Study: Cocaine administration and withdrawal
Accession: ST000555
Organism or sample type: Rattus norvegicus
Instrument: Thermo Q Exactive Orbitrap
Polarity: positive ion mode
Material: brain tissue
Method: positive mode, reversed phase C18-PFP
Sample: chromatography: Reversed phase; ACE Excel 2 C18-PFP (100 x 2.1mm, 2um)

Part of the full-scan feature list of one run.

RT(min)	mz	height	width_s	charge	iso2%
1.21	166.1	1.7e5	7	-	-
1.22	657.9	1.9e5	3	-	-
1.23	658.2	3.2e5	4	-	-
1.23	666.5	1.2e5	3	-	-
1.24	316.2	3.1e5	2	-	-
1.24	747.5	2.5e5	2	1	11
1.24	739.7	1.6e5	3	1	5
1.25	748.2	1.5e5	3	1	-
1.25	346.2	1.2e5	2	1	-
1.25	820.2	7.7e5	2	-	-
1.25	829.2	2.1e5	2	-	-
1.25	828.5	2.1e5	2	-	-
1.26	202.2	3.5e5	2	1	-
1.26	820.9	2.2e5	4	1	-
1.26	909.5	1.4e5	2	-	-
1.27	124.2	5.3e5	3	-	-
1.27	153.1	5.1e5	2	1	-
1.27	901.7	2.3e5	3	1	-
1.27	900.9	1.8e5	3	-	-
1.27	312.1	1.6e5	2	1	-
1.27	982.0	1.3e5	3	1	-
1.27	107.2	3.6e5	3	1	-
1.27	139.0	3.5e5	3	1	-
1.27	259.1	2.5e5	2	-	-
1.28	225.1	1.4e7	2	1	1
1.28	330.7	6.4e5	2	1	-
1.28	223.1	6.3e5	2	-	-
1.29	241.1	6.2e5	3	1	2
1.29	353.7	4.6e5	2	1	4
1.29	162.1	3.5e5	2	-	-
1.29	448.8	2.9e5	2	1	6
1.30	130.1	6.3e5	2	1	-
1.30	288.8	2.2e5	2	-	-
1.30	387.2	1.5e5	2	1	-
1.32	222.2	3.9e5	3	-	-
1.32	233.2	3.6e5	2	1	6
1.32	374.1	1.7e5	2	-	-
1.32	186.1	6.1e6	2	1	1
1.32	429.7	6.1e5	2	1	4
1.32	488.6	2.2e5	2	1	-
1.32	375.0	1.9e5	2	-	-
1.33	182.1	9.6e6	2	1	1
1.33	425.7	8.9e5	2	1	5
1.33	370.8	2.9e5	2	1	9
1.33	362.8	2.4e5	2	1	-
1.33	366.9	1.6e5	2	1	-
1.33	190.1	1.4e5	3	-	-
1.34	425.1	1.5e5	4	-	-
1.34	245.1	9.9e5	2	1	-
1.34	326.1	1.8e5	2	1	7
1.35	118.2	9.0e5	2	-	-
1.35	344.1	1.5e5	2	1	-
1.36	387.1	1.3e5	4	1	-
1.36	196.1	6.7e5	2	1	11
1.36	174.2	1.6e5	2	-	-
1.36	96.1	1.4e5	12	-	-
1.37	119.1	7.5e5	2	1	-
1.37	136.1	3.7e5	2	1	-
1.37	150.9	2.8e5	2	-	-
1.38	238.1	8.5e5	2	1	-
1.38	364.7	1.5e5	2	-	-
1.38	181.1	1.4e5	3	-	-
1.39	145.2	1.7e5	9	-	-
1.39	386.0	1.7e5	2	-	-
1.40	164.1	2.1e5	2	1	-
1.41	175.2	1.5e5	2	-	-
1.42	135.1	2.0e5	2	-	-
1.42	152.1	1.8e5	2	-	-
1.43	312.7	4.0e5	2	-	-
1.43	468.4	3.9e5	2	1	1
1.43	268.1	1.2e5	2	-	-
1.44	252.2	3.9e5	2	1	2
1.44	501.0	2.4e5	2	1	27
1.44	262.1	2.3e5	2	-	-
1.44	503.2	1.3e5	3	1	16
1.45	132.1	3.6e7	2	1	-
1.45	262.9	9.4e5	2	1	2
1.45	538.0	2.8e5	2	-	-
1.45	86.3	1.2e5	3	-	-
1.45	276.0	1.3e5	2	1	-
1.48	284.1	1.6e6	2	1	2
1.48	269.0	2.8e6	2	1	2
1.48	551.8	7.4e5	1	1	6
1.48	536.2	3.0e5	2	-	-
1.49	536.8	2.1e6	2	1	6
1.49	402.8	1.6e6	2	1	4
1.49	698.8	1.4e5	2	-	-
1.49	135.1	2.7e7	2	1	1
1.49	399.8	9.2e5	2	1	-
1.49	402.1	4.8e5	2	-	-
1.50	265.8	7.7e5	2	1	-
1.50	399.2	2.2e5	2	-	-
1.51	132.2	2.3e7	3	1	-
1.51	262.8	5.9e5	2	1	-
1.51	265.1	2.0e5	2	-	-
1.52	96.3	1.9e5	4	-	-
1.55	159.1	5.4e5	2	1	-
1.56	126.1	2.8e5	2	-	-
1.57	310.2	2.8e5	5	1	5
1.58	212.1	1.4e5	2	-	-
1.58	294.1	3.3e6	2	1	2
1.58	180.1	5.1e5	2	-	-
1.60	288.1	2.4e5	2	1	-
1.61	371.1	5.0e5	2	1	5
1.62	285.0	2.4e5	2	1	-
1.62	95.6	1.2e5	7	-	-
1.62	210.0	1.2e5	2	-	-
1.64	183.1	2.3e5	2	-	-
1.64	168.2	1.3e5	3	-	-
1.66	198.1	3.0e5	2	-	-
1.66	285.1	1.7e5	2	-	-
1.67	179.2	1.2e5	2	-	-
1.68	423.3	1.5e5	2	-	-
1.72	209.1	9.5e6	2	1	1
1.72	416.8	2.3e5	2	1	-
1.72	298.0	1.3e5	2	1	-
1.74	249.1	1.5e5	2	-	-
1.83	174.2	2.1e7	2	1	1
1.83	347.1	4.7e5	3	1	-
1.83	360.1	3.6e5	2	1	-
1.84	151.3	1.5e5	2	-	-
1.85	247.1	3.4e5	2	1	-
1.85	338.9	1.9e5	2	1	11
1.86	166.1	1.9e7	2	1	1
1.86	330.8	5.2e5	2	1	-
1.86	362.8	1.6e5	2	1	-
1.87	198.1	3.7e6	2	1	2
1.87	441.7	1.7e5	2	1	8
1.88	277.1	1.5e5	2	1	28
1.90	328.1	1.3e6	3	1	-
1.90	360.2	3.0e5	2	1	-
1.92	257.1	1.3e5	2	-	-
1.93	210.1	1.5e5	3	1	-
1.94	343.2	2.5e5	2	-	-
1.95	269.1	8.0e5	2	1	6
1.95	519.9	5.8e5	2	1	6
1.95	382.2	1.3e5	2	1	-
1.95	196.1	3.5e5	2	-	-
1.97	133.1	1.7e5	2	-	-
1.97	150.1	1.2e5	2	-	-
1.98	96.1	2.4e5	10	-	-
1.99	451.6	2.2e5	2	-	-
2.00	220.2	3.6e6	2	1	2
2.00	438.7	2.7e5	2	1	7
2.00	460.9	1.3e5	2	1	16
2.01	384.2	1.6e5	2	1	-
2.02	357.4	1.9e5	3	-	-
2.03	358.0	2.2e6	2	1	3
2.03	374.9	1.1e6	2	1	4
2.03	714.9	7.1e5	2	1	8
2.03	386.1	1.2e5	2	-	-
2.05	342.0	1.4e5	2	1	-
2.05	189.2	1.2e5	2	-	-
2.05	419.9	2.6e5	2	-	-
2.05	212.1	1.2e5	2	-	-
2.07	438.8	4.6e5	2	-	-
2.10	469.4	1.1e6	2	-	-
2.10	375.8	2.8e5	2	-	-
2.11	624.9	2.0e5	2	-	-
2.12	357.9	3.2e5	2	1	-
2.12	162.1	1.3e5	3	-	-
2.15	499.1	3.9e5	2	1	-
2.15	501.2	2.9e5	2	1	11
2.16	96.1	3.5e5	5	-	-
2.16	367.1	6.6e5	2	1	4
2.18	210.2	1.3e7	2	1	2
2.18	419.0	4.3e5	2	1	8
2.18	405.0	2.1e5	2	1	-
2.18	418.2	1.3e5	3	-	-
2.18	209.3	1.6e6	2	-	-
2.18	196.1	8.4e5	2	1	-
2.18	413.9	5.6e5	2	1	-
2.18	413.1	1.3e5	2	-	-
2.19	399.9	4.3e5	2	1	7
2.19	399.2	1.3e5	2	-	-
2.20	205.1	3.1e7	2	1	1
2.20	408.9	1.8e6	2	1	4
2.20	188.2	2.1e5	2	1	-
2.20	816.8	1.3e5	2	-	-
2.20	471.9	6.3e5	2	1	-
2.20	707.1	3.4e5	2	1	-
2.20	288.2	2.4e5	2	1	-
2.22	256.0	5.0e5	2	1	4
2.23	456.5	1.2e5	2	1	13
2.26	464.9	1.2e5	2	-	-
2.27	316.2	1.4e5	2	1	6
2.28	459.6	2.7e5	3	-	-
2.28	612.4	1.7e5	3	1	-
2.32	130.2	2.6e6	2	1	-
2.32	476.5	1.3e5	3	1	-
2.37	146.2	1.4e5	3	-	-
2.42	626.0	1.3e5	2	1	-
2.43	114.2	3.5e5	3	1	-
2.44	300.1	5.3e5	2	1	-
2.44	224.1	4.1e5	2	1	-
2.44	240.9	2.1e5	2	1	-
2.44	237.0	1.4e5	2	1	-
2.45	596.3	4.3e5	2	1	-
2.45	261.2	1.3e5	2	-	-
2.45	494.9	1.5e5	2	1	-
2.50	197.0	6.7e5	2	-	-
2.50	227.2	4.2e5	18	-	-
2.50	198.1	2.2e5	2	-	-
2.52	598.1	1.9e5	3	-	-
2.52	416.1	1.9e5	4	1	20
2.53	169.2	7.3e6	2	-	-
2.53	186.0	2.2e6	3	-	-
2.53	170.2	2.0e6	2	1	-
2.53	336.8	8.6e5	2	-	-
2.53	187.0	7.5e5	2	1	-
2.53	337.8	4.3e5	2	1	-
2.53	359.0	4.1e5	2	-	-
2.53	360.0	2.1e5	2	-	-
2.53	191.2	2.0e5	2	-	-
2.53	536.1	1.8e5	3	1	-
2.53	358.0	1.6e5	2	-	-
2.53	446.3	1.2e5	2	-	-
2.54	168.3	1.6e6	2	-	-
2.54	552.7	1.8e5	2	-	-
2.54	352.8	9.3e5	2	1	5
2.54	352.0	3.6e5	2	-	-
2.54	573.8	3.0e5	2	1	23
2.54	374.9	1.8e5	2	1	-
2.54	596.5	1.3e5	3	-	-
2.55	261.2	2.3e5	2	1	-
2.55	207.2	1.3e5	3	-	-
2.56	185.1	6.0e6	3	-	-
2.56	368.8	2.6e6	2	1	4
2.56	201.9	1.3e6	3	1	-
2.56	368.1	5.8e5	3	-	-
2.56	390.9	2.3e5	2	1	-
2.56	384.9	1.2e5	3	-	-
2.57	606.0	1.2e5	2	1	26
2.57	201.3	2.7e5	3	-	-
2.57	592.1	1.4e5	2	-	-
2.58	96.0	2.7e5	4	-	-
2.58	531.5	1.8e5	5	-	-
2.58	399.0	1.4e5	3	1	-
2.58	524.0	1.4e5	3	-	-
2.59	401.8	2.0e5	4	1	8
2.59	190.1	2.2e5	7	-	-
2.59	599.6	1.4e5	2	-	-
2.61	415.7	1.9e6	2	1	3
2.61	357.0	1.4e6	2	1	4
2.61	414.0	3.9e5	2	-	-
2.61	567.1	2.0e5	3	-	-
2.61	830.9	1.3e5	2	-	-
2.61	712.0	1.2e5	5	-	-
2.62	235.2	4.8e5	2	1	-
2.63	344.2	3.8e5	2	1	5
2.63	569.0	3.6e5	2	1	-
2.64	705.7	1.2e5	2	-	-
2.65	627.8	1.4e5	3	1	-
2.65	627.7	1.3e5	4	1	-
2.66	488.6	1.6e5	3	-	-
2.66	267.9	1.2e5	2	1	19
2.67	302.2	2.9e5	2	1	-
2.68	449.8	2.5e5	2	1	-
2.69	400.0	2.9e5	3	-	-
2.69	200.1	3.6e7	2	1	-
2.69	202.1	1.1e7	2	1	1
2.69	362.0	2.8e6	2	1	-
2.69	364.1	9.5e5	3	1	4
2.69	398.7	9.4e5	2	-	-
2.69	400.7	6.3e5	2	1	19
2.69	367.8	1.5e5	2	1	-
2.69	347.9	1.2e5	2	1	-
2.71	699.2	6.1e5	2	-	-
2.71	874.7	7.6e5	4	-	-
2.71	559.5	4.6e5	2	1	-
2.71	932.0	1.5e5	3	1	-
2.72	438.0	1.3e5	2	-	-
2.73	656.6	4.6e6	2	-	-
2.73	525.5	1.5e6	2	-	-
2.73	875.4	6.0e5	4	1	-
2.73	669.6	1.9e5	2	-	-
2.73	502.8	1.8e5	2	-	-
2.73	95.6	1.8e5	3	-	-
2.73	716.5	1.6e5	2	-	-
2.73	692.7	1.2e5	2	1	-
2.73	656.0	4.1e5	2	-	-
2.73	670.1	1.7e5	3	-	-
2.75	495.7	2.5e5	3	-	-
2.75	166.1	2.5e5	8	-	-
2.75	245.1	2.0e5	2	1	12
2.77	539.2	4.2e5	3	1	6
2.77	592.1	3.8e5	3	-	-
2.78	740.0	4.4e5	3	-	-
2.79	808.5	4.2e5	2	-	-
2.80	388.2	4.2e5	2	1	-
2.80	492.2	3.8e5	3	1	-
2.80	652.2	1.8e5	4	-	-
2.80	648.1	1.5e5	3	1	-
2.80	545.9	1.2e5	2	-	-
2.80	970.3	1.2e6	3	-	-
2.80	808.8	6.5e5	2	-	-
2.80	655.6	2.3e5	3	-	-
2.80	486.4	1.4e5	3	1	-
2.81	698.4	2.4e5	3	1	-
2.81	969.6	2.2e5	2	-	-
2.81	149.1	1.2e5	8	-	-
2.82	510.0	5.0e5	2	-	-
2.82	679.6	2.2e5	2	-	-
2.84	377.2	3.8e6	2	1	3
2.84	752.7	2.3e5	2	1	13
2.84	846.2	1.2e5	4	-	-
2.86	789.6	6.2e5	2	-	-
2.86	674.7	2.4e5	3	-	-
2.86	236.1	1.5e5	2	-	-
2.86	651.5	1.5e5	4	-	-
2.86	592.5	1.2e6	2	-	-
2.86	506.5	5.6e5	2	-	-
2.86	570.6	2.1e5	3	-	-
2.86	474.1	1.8e5	2	-	-
2.86	760.7	1.2e5	4	1	-
2.87	793.3	6.3e5	2	-	-
2.87	634.9	5.0e5	3	-	-
2.87	666.9	1.8e5	3	1	-
2.88	624.4	1.8e5	3	-	-
2.88	506.2	1.5e5	2	-	-
2.88	792.7	1.5e5	2	-	-
2.88	972.8	2.4e5	5	1	-
2.89	654.4	1.7e5	1	-	-
2.90	244.0	7.9e6	2	1	-
2.90	246.0	7.3e6	2	1	1
2.90	818.5	2.1e6	3	-	-
2.90	655.1	1.4e6	3	-	-
2.90	488.7	1.7e5	2	-	-
2.90	811.0	1.7e5	4	-	-
2.90	546.0	3.2e5	3	-	-
2.90	855.4	2.7e5	3	1	-
2.90	375.2	1.4e5	2	1	-
2.91	642.0	4.1e5	3	-	-
2.91	817.7	1.5e5	5	-	-
2.92	196.0	3.4e5	3	-	-
2.92	197.1	2.5e5	2	-	-
2.92	567.2	2.1e5	4	-	-
2.92	866.5	1.3e5	3	-	-
2.92	513.8	2.3e5	3	1	-
2.92	647.8	1.8e5	2	-	-
2.92	752.6	1.3e5	2	1	-
2.93	877.6	7.6e5	3	1	-
2.93	585.5	3.0e5	2	-	-
2.93	647.5	1.3e5	2	1	-
2.94	702.4	1.2e6	2	-	-
2.94	432.3	5.5e5	2	1	-
2.94	599.0	5.4e5	2	-	-
2.94	613.8	2.3e5	3	-	-
2.94	612.8	2.0e5	3	-	-
2.94	746.3	1.4e5	3	1	-
2.94	657.2	1.2e5	2	1	-
2.94	599.6	3.6e6	2	-	-
2.94	799.0	1.6e6	3	-	-
2.94	479.8	8.1e5	3	1	-
2.94	793.8	1.6e5	3	1	-
2.94	816.5	1.4e5	4	-	-
2.94	734.7	1.2e5	2	-	-
2.95	601.5	1.2e5	4	-	-
2.96	638.6	7.8e5	3	-	-
2.96	511.1	3.3e5	3	-	-
2.96	851.2	2.3e5	3	1	-
2.96	850.8	2.6e5	3	1	-
2.96	910.3	2.0e5	3	1	-
2.96	632.7	1.5e5	3	1	-
2.97	682.8	5.0e5	2	-	-
2.97	546.4	2.3e5	3	-	-
2.98	709.1	3.2e5	3	1	-
2.98	352.2	2.3e5	2	1	-
2.98	811.7	1.2e5	6	-	-
2.98	708.8	2.8e5	4	1	22
2.98	609.2	1.7e5	4	-	-
2.99	596.1	4.1e6	3	-	-
2.99	794.3	1.9e6	3	-	-
2.99	477.1	6.2e5	3	-	-
2.99	214.1	1.7e5	2	1	-
2.99	683.4	1.5e5	3	-	-
2.99	728.8	1.4e5	4	-	-
3.00	590.3	4.7e5	2	-	-
3.00	786.4	4.2e5	2	1	-
3.00	595.3	3.6e5	4	-	-
3.00	609.7	1.9e5	3	-	-
3.00	237.1	3.5e5	2	1	-
3.01	679.4	6.2e5	3	1	5
3.01	558.2	4.9e5	3	1	-
3.01	905.2	1.8e5	3	-	-
3.02	743.9	5.3e5	2	1	-
3.02	543.7	2.5e5	3	1	-
3.02	754.3	4.3e5	2	-	-
3.02	603.7	2.2e5	3	-	-
3.02	713.7	2.0e5	3	1	10
3.02	673.5	1.5e5	4	-	-
3.03	639.8	4.0e5	2	-	-
3.03	743.5	1.7e5	5	-	-
3.04	767.6	7.4e5	2	1	7
3.04	959.2	3.0e5	4	-	-
3.04	641.3	1.3e5	3	-	-
3.04	770.4	1.2e5	4	-	-
3.04	771.0	1.8e6	2	-	-
3.04	617.0	4.2e5	2	1	-
3.05	736.2	5.0e5	3	1	-
